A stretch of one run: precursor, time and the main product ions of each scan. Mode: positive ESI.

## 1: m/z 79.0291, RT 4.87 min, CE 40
52.0185 100
79.0290 12
67.1695 3
53.9682 3
56.3235 3
74.0083 3
61.4557 3
56.7566 3
55.9220 3

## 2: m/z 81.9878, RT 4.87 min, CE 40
55.0374 100
54.0340 38
67.7511 36
65.6685 32
53.4978 29
55.6530 28
58.3965 27

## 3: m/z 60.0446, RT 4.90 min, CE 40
53.8830 100
57.3266 87
51.4910 85
56.0261 83

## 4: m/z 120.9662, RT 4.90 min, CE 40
118.1079 100
56.9600 89
92.9554 80
67.0527 72

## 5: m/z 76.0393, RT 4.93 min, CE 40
58.0653 100
57.4461 43
52.2900 41

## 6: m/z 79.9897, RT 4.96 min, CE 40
54.3983 100
50.3731 96
53.2912 86

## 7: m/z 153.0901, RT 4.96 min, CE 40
59.0606 100

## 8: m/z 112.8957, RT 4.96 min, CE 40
112.8957 100
78.0580 9

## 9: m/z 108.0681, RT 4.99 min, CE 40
91.0535 100
66.9092 92
90.0411 92

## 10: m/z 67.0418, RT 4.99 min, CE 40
67.0416 100
56.9770 84

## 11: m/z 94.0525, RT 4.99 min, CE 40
53.0262 100
87.3200 70
78.6234 64

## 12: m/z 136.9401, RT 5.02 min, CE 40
74.9579 100
79.9784 94
54.0109 90

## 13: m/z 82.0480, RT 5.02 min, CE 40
78.0881 100
55.0375 97
82.0483 96

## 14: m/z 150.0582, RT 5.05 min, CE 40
56.0497 100
104.0527 80
133.0316 70
102.0547 52
65.9237 41

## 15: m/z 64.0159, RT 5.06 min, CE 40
64.0185 100
59.9367 47
54.0228 45

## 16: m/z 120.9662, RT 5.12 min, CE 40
98.1906 100
107.3473 92
61.0341 91
99.9441 88
97.3948 87
94.6238 85
74.0234 74
57.2855 72

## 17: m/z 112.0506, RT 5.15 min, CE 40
112.0505 100
71.3774 8

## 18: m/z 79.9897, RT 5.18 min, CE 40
70.3218 100
52.4204 72
53.2962 69

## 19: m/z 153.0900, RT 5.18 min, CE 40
59.0606 100

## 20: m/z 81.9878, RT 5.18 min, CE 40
55.0374 100
54.0340 51
52.6871 21

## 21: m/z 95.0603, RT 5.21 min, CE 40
54.0342 100
95.0599 7
61.7584 5
51.0186 4

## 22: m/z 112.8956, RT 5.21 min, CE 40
112.8956 100
63.1898 9
53.6616 8

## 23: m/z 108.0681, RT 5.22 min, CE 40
83.5845 100
63.3974 82
75.8706 79
55.0455 78

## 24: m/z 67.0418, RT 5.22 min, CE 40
53.5511 100

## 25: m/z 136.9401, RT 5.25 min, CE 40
85.8637 100
100.1037 72

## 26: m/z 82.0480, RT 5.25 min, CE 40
55.0374 100
54.0340 33
66.3747 25
59.6524 23
51.1595 23
60.0620 22
59.4770 22
55.0999 21

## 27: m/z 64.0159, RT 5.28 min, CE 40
55.9846 100
60.2941 98
50.7900 95

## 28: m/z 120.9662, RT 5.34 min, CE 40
105.6670 100
62.2964 99
67.4696 95
77.0873 94
54.5557 93
119.0426 93
75.9176 91
64.7821 88

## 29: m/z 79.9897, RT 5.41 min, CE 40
73.0119 100
78.3254 71
56.7651 70
77.9866 68
56.9412 64
57.1536 62

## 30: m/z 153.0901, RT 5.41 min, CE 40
59.0606 100

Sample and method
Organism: Homo sapiens
Instrument: Thermo Q Exactive Plus Orbitrap
Preparation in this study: CD163 magnetic bead isolation of myeloid cells, dried, reconstituted in 50% acetonitrile; HILIC XBridge Amide column, Q Exactive Plus, positive/negative polarity switching, m/z 70-850.
Study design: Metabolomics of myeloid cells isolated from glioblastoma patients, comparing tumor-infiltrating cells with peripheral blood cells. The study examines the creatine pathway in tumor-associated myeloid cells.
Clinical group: glioblastoma
Material: peripheral blood myeloid cells
This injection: treatment: PBMC; chromatography: HILIC; Water''s Xbridge amide (100 x 3mm, 3.5 um)
Dataset: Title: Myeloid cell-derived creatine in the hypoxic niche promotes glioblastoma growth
